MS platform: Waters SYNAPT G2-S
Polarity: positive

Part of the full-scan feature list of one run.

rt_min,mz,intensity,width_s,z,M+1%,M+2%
2.85,269.011,4.5e2,16,-,-,-
2.85,116.013,4.3e2,24,-,-,-
2.85,152.014,4.3e2,8,-,-,-
2.87,240.024,1.1e3,16,-,-,-
2.87,278.993,9.5e2,14,-,-,-
2.87,284.945,8.1e2,27,-,-,-
2.87,205.073,5.2e2,19,-,-,-
2.87,172.002,4.9e2,19,-,-,-
2.87,421.077,4.6e2,4,-,-,-
2.87,148.977,4.3e2,7,-,-,-
2.89,339.061,1.2e3,5,-,-,-
2.89,173.028,6.8e2,24,-,-,-
2.89,233.069,6.5e2,21,-,-,-
2.89,290.131,5.8e2,15,-,-,-
2.89,245.031,4.9e2,8,-,-,-
2.89,125.018,4.8e2,33,-,-,-
2.89,156.021,4.1e2,20,-,-,-
2.91,196.929,1.1e3,65,-,-,-
2.91,234.983,8.5e2,46,-,-,-
2.91,220.034,8.0e2,6,-,-,-
2.91,181.109,5.0e2,9,-,-,-
2.91,176.981,4.9e2,19,-,-,-
2.91,403.120,4.0e2,18,-,-,-
2.92,261.065,9.5e2,7,-,-,-
2.92,174.968,7.3e2,50,-,-,-
2.92,250.947,5.4e2,12,-,-,-
2.92,296.017,5.3e2,29,-,-,-
2.92,231.048,5.1e2,13,-,-,-
2.92,115.070,4.5e2,45,-,-,-
2.92,354.023,4.2e2,17,-,-,-
2.94,242.938,7.1e2,14,-,-,-
2.94,321.021,6.9e2,19,-,-,-
2.94,275.046,6.9e2,38,-,-,-
2.94,182.974,6.6e2,44,-,-,-
2.94,250.961,5.3e2,14,-,-,-
2.94,364.896,4.8e2,8,-,-,-
2.96,291.026,6.2e2,16,-,-,-
2.96,255.011,5.0e2,19,-,-,-
2.96,335.122,4.7e2,9,-,-,-
2.97,114.997,1.1e3,47,-,-,-
2.97,152.904,7.3e2,92,-,-,-
2.97,162.964,7.0e2,34,-,-,-
2.97,220.920,7.0e2,27,-,-,-
2.97,198.989,6.8e2,14,-,-,-
2.97,303.960,4.6e2,17,-,-,-
2.97,193.998,4.6e2,12,-,-,-
2.97,156.959,4.6e2,12,-,-,-
2.97,211.003,4.1e2,4,-,-,-
2.97,226.015,4.0e2,6,-,-,-
2.99,379.033,1.8e3,9,-,-,-
2.99,289.125,1.6e3,16,-,-,-
2.99,148.990,1.1e3,28,-,-,-
2.99,217.105,9.1e2,26,-,-,-
2.99,156.051,8.1e2,16,-,-,-
2.99,196.981,7.5e2,14,-,-,-
2.99,277.068,6.7e2,12,-,-,-
2.99,260.032,6.3e2,22,-,-,-
2.99,291.044,5.6e2,13,-,-,-
2.99,254.161,5.3e2,5,-,-,-
2.99,154.981,4.9e2,27,-,-,-
2.99,250.880,4.9e2,51,-,-,-
2.99,227.025,4.8e2,8,-,-,-
2.99,285.008,4.6e2,14,-,-,-
2.99,247.011,4.2e2,7,-,-,-
2.99,220.996,4.1e2,24,-,-,-
2.99,194.965,4.1e2,16,-,-,-
3.01,246.952,1.0e3,14,-,-,-
3.01,406.938,5.9e2,12,-,-,-
3.01,224.923,5.5e2,10,-,-,-
3.01,189.074,5.1e2,16,-,-,-
3.01,308.962,4.5e2,16,-,-,-
3.01,312.946,4.4e2,20,-,-,-
3.01,148.973,4.3e2,8,-,-,-
3.03,265.075,1.2e3,36,-,-,-
3.03,205.056,1.1e3,30,-,-,-
3.04,115.038,1.2e3,32,-,-,-
3.04,273.097,7.9e2,8,-,-,-
3.04,248.949,6.8e2,9,-,-,-
3.04,205.001,6.6e2,14,-,-,-
3.04,275.110,5.2e2,13,-,-,-
3.04,300.969,4.6e2,9,-,-,-
3.04,317.081,4.6e2,10,-,-,-
3.04,203.021,4.1e2,12,-,-,-
3.07,321.026,9.4e2,6,-,-,-
3.07,187.977,8.6e2,27,-,-,-
3.07,229.058,7.2e2,6,-,-,-
3.07,222.945,6.5e2,37,-,-,-
3.07,230.020,5.7e2,13,-,-,-
3.07,244.087,5.7e2,24,-,-,-
3.07,110.012,5.6e2,20,-,-,-
3.07,209.008,4.9e2,11,-,-,-
3.07,179.989,4.7e2,20,-,-,-
3.07,297.024,4.3e2,7,-,-,-
3.07,329.007,4.1e2,9,-,-,-
3.07,157.966,4.1e2,15,-,-,-
3.07,264.114,4.0e2,7,-,-,-
3.09,192.979,3.1e3,139,-,-,-
3.09,182.951,2.7e3,124,-,-,-
3.09,210.063,1.5e3,65,-,-,-
3.09,234.020,1.0e3,20,-,-,-
3.09,261.026,5.4e2,8,-,-,-
3.09,171.051,5.1e2,27,-,-,-
3.09,150.961,5.0e2,6,-,-,-
3.09,303.956,4.8e2,20,-,-,-
3.09,136.025,4.4e2,9,-,-,-
3.11,136.931,4.6e3,256,-,-,-
3.11,193.930,2.2e3,90,-,-,-
3.11,237.026,8.5e2,32,-,-,-
3.11,292.024,6.2e2,60,-,-,-
3.11,234.003,5.7e2,17,-,-,-
3.11,149.024,5.6e2,52,-,-,-
3.11,129.004,5.2e2,10,-,-,-
3.11,303.028,4.7e2,11,-,-,-
3.11,141.032,4.5e2,20,-,-,-
3.12,214.998,3.5e3,102,-,-,-
3.12,379.029,2.3e3,69,-,-,-
3.12,214.989,9.5e2,14,-,-,-
3.12,321.150,8.3e2,13,-,-,-
3.12,242.935,7.9e2,80,-,-,-
3.12,211.007,7.8e2,20,-,-,-
3.12,185.997,6.6e2,32,-,-,-
3.12,233.033,5.8e2,5,-,-,-
3.12,141.014,5.5e2,12,-,-,-
3.12,261.005,5.5e2,12,-,-,-
3.12,326.955,5.2e2,12,-,-,-
3.12,305.050,4.5e2,16,-,-,-
3.12,323.083,4.5e2,10,-,-,-
3.12,228.023,4.4e2,7,-,-,-
3.12,307.057,4.1e2,17,-,-,-
3.14,229.018,2.6e3,110,-,-,-
3.14,437.028,1.5e3,13,-,-,-
3.14,284.945,8.5e2,10,-,-,-
3.14,240.021,8.1e2,22,-,-,-
3.14,139.980,6.9e2,14,-,-,-
3.14,285.006,5.9e2,5,-,-,-
3.14,343.063,5.8e2,11,-,-,-
3.14,302.075,5.2e2,7,-,-,-
3.14,207.998,4.7e2,28,-,-,-
3.14,245.065,4.4e2,19,-,-,-
3.16,184.948,1.2e3,84,-,-,-
3.16,317.034,1.1e3,11,-,-,-
3.16,289.050,8.2e2,10,-,-,-
3.16,239.948,8.0e2,37,-,-,-
3.16,279.002,7.2e2,9,-,-,-
3.16,172.001,5.0e2,12,-,-,-
3.16,307.067,4.8e2,10,-,-,-
3.16,226.082,4.2e2,11,-,-,-
3.17,319.028,9.6e2,33,-,-,-
3.17,242.957,9.4e2,12,-,-,-
3.17,241.021,6.9e2,35,-,-,-
3.17,269.027,6.2e2,7,-,-,-
3.17,264.117,5.7e2,6,-,-,-
3.17,173.028,5.0e2,5,-,-,-
3.17,224.924,4.9e2,10,-,-,-
3.19,137.019,7.7e2,9,-,-,-
3.19,250.958,7.2e2,10,-,-,-
3.19,209.005,6.7e2,20,-,-,-
3.19,183.012,5.7e2,40,-,-,-
3.19,275.051,5.4e2,11,-,-,-
3.19,194.117,4.9e2,13,-,-,-
3.19,168.976,4.5e2,10,-,-,-
3.19,148.973,4.3e2,8,-,-,-
3.19,205.003,4.1e2,6,-,-,-
3.19,116.013,4.1e2,31,-,-,-
3.21,248.945,6.2e2,21,-,-,-
3.21,300.961,4.7e2,20,-,-,-
3.23,196.978,7.4e2,20,-,-,-
3.23,249.992,6.6e2,25,-,-,-
3.23,271.030,6.2e2,15,-,-,-
3.23,147.982,5.7e2,14,-,-,-
3.23,214.954,5.1e2,8,-,-,-
3.23,321.029,4.6e2,12,-,-,-
3.23,211.065,4.5e2,9,-,-,-
3.23,220.918,4.1e2,5,-,-,-
3.23,297.024,4.0e2,10,-,-,-
3.24,317.026,1.7e3,8,-,-,-
3.24,229.982,8.8e2,44,-,-,-
3.24,287.022,8.3e2,11,-,-,-
3.24,287.112,6.2e2,6,-,-,-
3.24,242.951,5.8e2,10,-,-,-
3.24,196.991,5.6e2,8,-,-,-
3.24,230.981,4.8e2,20,-,-,-
3.24,332.948,4.3e2,10,-,-,-
3.26,188.001,1.9e3,128,-,-,-
3.26,244.061,7.0e2,19,-,-,-
3.26,133.007,6.1e2,66,-,-,-
3.26,183.975,6.0e2,14,-,-,-
3.26,310.977,5.8e2,45,-,-,-
3.26,174.970,5.1e2,7,-,-,-
3.28,191.000,1.3e3,58,-,-,-
3.28,250.948,7.0e2,31,-,-,-
3.28,178.979,5.5e2,8,-,-,-
3.28,364.896,4.3e2,7,-,-,-
3.29,208.996,1.0e3,33,-,-,-
3.29,116.964,9.3e2,90,-,-,-
3.29,296.965,6.1e2,11,-,-,-
3.29,179.991,5.2e2,8,-,-,-
3.29,217.092,4.3e2,12,-,-,-
3.29,325.078,4.1e2,15,-,-,-
3.31,170.996,1.2e3,83,-,-,-
3.31,271.078,9.0e2,15,-,-,-
3.31,255.043,8.6e2,7,-,-,-
3.31,212.033,6.0e2,14,-,-,-
3.31,247.117,5.9e2,7,-,-,-
3.31,249.118,5.8e2,13,-,-,-
3.31,233.033,5.1e2,32,-,-,-
3.31,176.981,5.0e2,21,-,-,-
3.31,221.011,5.0e2,9,-,-,-
3.31,277.045,4.4e2,8,-,-,-
3.33,203.075,1.3e3,11,-,-,-
3.33,180.998,1.2e3,100,-,-,-
3.33,246.950,1.1e3,49,-,-,-
3.33,271.026,8.3e2,19,-,-,-
3.33,241.024,7.7e2,10,-,-,-
3.33,187.055,6.3e2,9,-,-,-
3.33,263.991,6.1e2,23,-,-,-
3.33,173.012,4.7e2,21,-,-,-
3.33,220.921,4.3e2,9,-,-,-
3.35,291.022,8.2e2,40,-,-,-
3.35,339.061,7.6e2,16,-,-,-
3.35,177.128,7.4e2,14,-,-,-
3.35,319.020,6.4e2,5,-,-,-
3.35,244.981,5.6e2,7,-,-,-
3.35,252.002,5.4e2,28,-,-,-
3.35,406.941,4.7e2,9,-,-,-
3.35,384.946,4.4e2,16,-,-,-
3.35,140.986,4.0e2,19,-,-,-
3.36,421.061,7.5e2,10,-,-,-
3.36,204.979,5.6e2,31,-,-,-
3.36,166.960,4.6e2,36,-,-,-
3.36,250.061,4.1e2,8,-,-,-
3.36,205.066,4.0e2,8,-,-,-
3.38,234.018,1.5e3,26,-,-,-
3.38,277.037,1.2e3,9,-,-,-
3.38,143.029,1.1e3,10,-,-,-
3.38,132.005,7.7e2,46,-,-,-
3.38,147.979,5.0e2,6,-,-,-
3.38,261.021,4.6e2,14,-,-,-
3.38,134.036,4.1e2,19,-,-,-
3.41,144.980,1.3e3,62,-,-,-
3.41,148.990,1.2e3,48,-,-,-
3.41,235.030,8.4e2,6,-,-,-
3.41,224.986,8.2e2,12,-,-,-
3.41,247.078,7.8e2,9,-,-,-
3.41,244.984,6.5e2,6,-,-,-
3.41,140.038,5.5e2,10,-,-,-
3.41,102.947,5.0e2,10,-,-,-
3.41,234.006,4.5e2,27,-,-,-
3.41,243.018,4.3e2,15,-,-,-
3.43,237.005,9.3e2,32,-,-,-
3.43,127.007,9.0e2,22,-,-,-
3.43,214.987,5.6e2,16,-,-,-
3.43,131.028,5.4e2,36,-,-,-
3.43,170.097,4.9e2,63,-,-,-
3.43,260.957,4.3e2,5,-,-,-
3.44,240.956,1.9e3,67,-,-,-
3.44,377.035,7.0e2,8,-,-,-
3.44,247.075,6.5e2,12,-,-,-
3.44,145.977,5.9e2,36,-,-,-
3.44,171.051,5.3e2,14,-,-,-
3.44,220.991,4.1e2,29,-,-,-
3.46,375.042,9.8e2,7,-,-,-
3.46,156.044,7.9e2,18,-,-,-
3.46,211.006,6.0e2,11,-,-,-
3.46,245.049,5.6e2,39,-,-,-
3.46,245.017,5.5e2,36,-,-,-
3.46,182.997,4.3e2,16,-,-,-
3.48,333.115,2.4e3,43,-,-,-
3.48,304.954,6.5e2,12,-,-,-
3.48,221.009,6.3e2,16,-,-,-
3.48,138.965,6.0e2,14,-,-,-
3.48,201.993,4.5e2,58,-,-,-
3.48,231.017,4.5e2,9,-,-,-
3.49,164.983,1.9e3,90,-,-,-
3.49,177.035,1.1e3,16,-,-,-
3.49,211.009,8.1e2,25,-,-,-
3.49,231.044,7.8e2,60,-,-,-
3.49,421.055,7.4e2,38,-,-,-
3.49,327.058,7.0e2,8,-,-,-
3.49,296.969,6.2e2,10,-,-,-
3.49,147.976,6.0e2,18,-,-,-
3.49,148.974,5.6e2,24,-,-,-
3.49,188.046,4.6e2,21,-,-,-
3.49,103.023,4.4e2,7,-,-,-
3.49,136.000,4.2e2,9,-,-,-
3.49,220.918,4.1e2,8,-,-,-
3.51,306.999,5.9e2,21,-,-,-
3.51,368.976,5.6e2,8,-,-,-
3.51,122.013,5.2e2,25,-,-,-
3.51,326.957,4.8e2,14,-,-,-
3.51,190.983,4.5e2,9,-,-,-
3.53,125.071,6.8e2,9,-,-,-
3.53,235.998,4.8e2,35,-,-,-
3.53,364.897,4.6e2,9,-,-,-
3.53,320.140,4.3e2,25,-,-,-
3.55,169.061,1.2e3,14,-,-,-
3.55,105.013,7.3e2,30,-,-,-
3.55,215.047,6.9e2,9,-,-,-
3.55,229.055,6.3e2,27,-,-,-
3.55,168.975,5.9e2,45,-,-,-
3.55,250.961,5.3e2,21,-,-,-
3.55,244.088,5.1e2,23,-,-,-
3.55,295.013,4.7e2,9,-,-,-
3.55,264.118,4.2e2,21,-,-,-
3.56,178.011,5.7e2,59,-,-,-
3.56,193.981,4.2e2,8,-,-,-
3.58,277.021,5.4e2,41,-,-,-
3.58,285.004,4.5e2,11,-,-,-
3.58,256.998,4.2e2,8,-,-,-
3.60,278.997,8.9e2,10,-,-,-
3.60,194.992,8.9e2,15,-,-,-
3.60,291.022,7.8e2,18,-,-,-
3.60,167.974,6.6e2,32,-,-,-
3.60,210.981,5.6e2,14,-,-,-
3.60,205.000,5.6e2,16,-,-,-
3.60,304.956,5.4e2,7,-,-,-
3.60,231.014,5.0e2,15,-,-,-
3.60,354.023,4.6e2,10,-,-,-
3.60,385.060,4.3e2,19,-,-,-
3.61,260.954,4.7e2,15,-,-,-
3.63,161.041,1.4e3,29,-,-,-
3.63,359.038,8.2e2,10,-,-,-
3.63,187.978,7.0e2,8,-,-,-
3.63,234.985,6.7e2,15,-,-,-
3.63,218.993,5.7e2,14,-,-,-
3.65,217.106,9.0e2,9,-,-,-
3.65,177.127,8.0e2,10,-,-,-
3.65,181.979,7.7e2,48,-,-,-
3.65,327.059,7.6e2,25,-,-,-
3.65,182.971,7.4e2,13,-,-,-
3.65,174.990,7.3e2,21,-,-,-
3.65,201.034,5.8e2,43,-,-,-
3.65,139.041,4.6e2,29,-,-,-
3.65,174.971,4.5e2,11,-,-,-
3.65,406.934,4.5e2,21,-,-,-
3.67,210.987,1.1e3,34,-,-,-
3.67,208.993,8.4e2,11,-,-,-
3.67,300.974,4.9e2,11,-,-,-
3.67,248.945,4.2e2,9,-,-,-
3.68,413.265,6.8e2,29,-,-,-
3.68,303.024,5.2e2,33,-,-,-
3.68,226.980,4.6e2,9,-,-,-
3.68,296.952,4.4e2,16,-,-,-
3.68,247.081,4.2e2,8,-,-,-
3.68,339.066,4.2e2,10,-,-,-
3.68,116.071,4.1e2,27,-,-,-
3.70,250.984,1.1e3,38,-,-,-
3.70,240.024,9.5e2,63,-,-,-
3.70,178.014,6.4e2,9,-,-,-
3.70,249.032,6.1e2,8,-,-,-
3.70,150.989,5.7e2,85,-,-,-
3.70,305.084,4.7e2,7,-,-,-
3.70,234.976,4.0e2,9,-,-,-
3.72,200.104,1.0e3,13,-,-,-
3.72,239.063,9.1e2,13,-,-,-
3.72,224.053,7.1e2,24,-,-,-
3.72,302.078,6.6e2,12,-,-,-
3.72,289.052,5.9e2,13,-,-,-
3.72,187.976,5.7e2,7,-,-,-
3.72,297.025,4.8e2,34,-,-,-
3.75,232.129,2.4e3,10,-,-,-
3.75,194.990,9.5e2,39,-,-,-
3.75,234.982,5.8e2,20,-,-,-
3.75,111.020,4.6e2,17,-,-,-
3.75,323.080,4.5e2,18,-,-,-
3.75,171.149,4.4e2,44,-,-,-
3.75,329.008,4.2e2,14,-,-,-
3.76,191.040,7.0e2,11,-,-,-
3.76,217.082,6.8e2,15,-,-,-
3.76,214.988,6.1e2,9,-,-,-
3.76,237.028,5.6e2,11,-,-,-
3.76,304.951,5.4e2,8,-,-,-
3.76,245.017,5.4e2,46,-,-,-
3.76,245.032,4.6e2,13,-,-,-
3.76,132.028,4.3e2,10,-,-,-
3.78,291.041,5.6e2,23,-,-,-
3.78,177.129,5.2e2,7,-,-,-
3.78,296.968,5.2e2,17,-,-,-
3.78,125.018,4.8e2,27,-,-,-
3.78,245.253,4.3e2,11,-,-,-
3.78,137.049,4.0e2,12,-,-,-
3.80,273.094,3.0e3,27,1,18,-
3.80,221.011,6.3e2,27,-,-,-
3.80,267.014,4.2e2,15,-,-,-
3.82,120.081,1.4e3,15,-,-,-
3.82,244.060,6.9e2,25,-,-,-
3.82,305.119,6.8e2,26,-,-,-
3.82,285.038,6.3e2,23,-,-,-
3.82,220.996,6.0e2,45,-,-,-
3.82,298.965,5.8e2,4,-,-,-
3.82,205.004,5.4e2,4,-,-,-
3.82,160.052,4.9e2,51,-,-,-
3.82,203.966,4.3e2,12,-,-,-
3.82,220.920,4.2e2,7,-,-,-
3.83,307.067,1.3e3,28,-,-,-
3.83,359.041,9.6e2,16,-,-,-
3.83,281.044,7.6e2,14,-,-,-
3.83,253.008,5.7e2,49,-,-,-
3.83,377.038,5.5e2,6,-,-,-
3.83,147.978,5.3e2,33,-,-,-
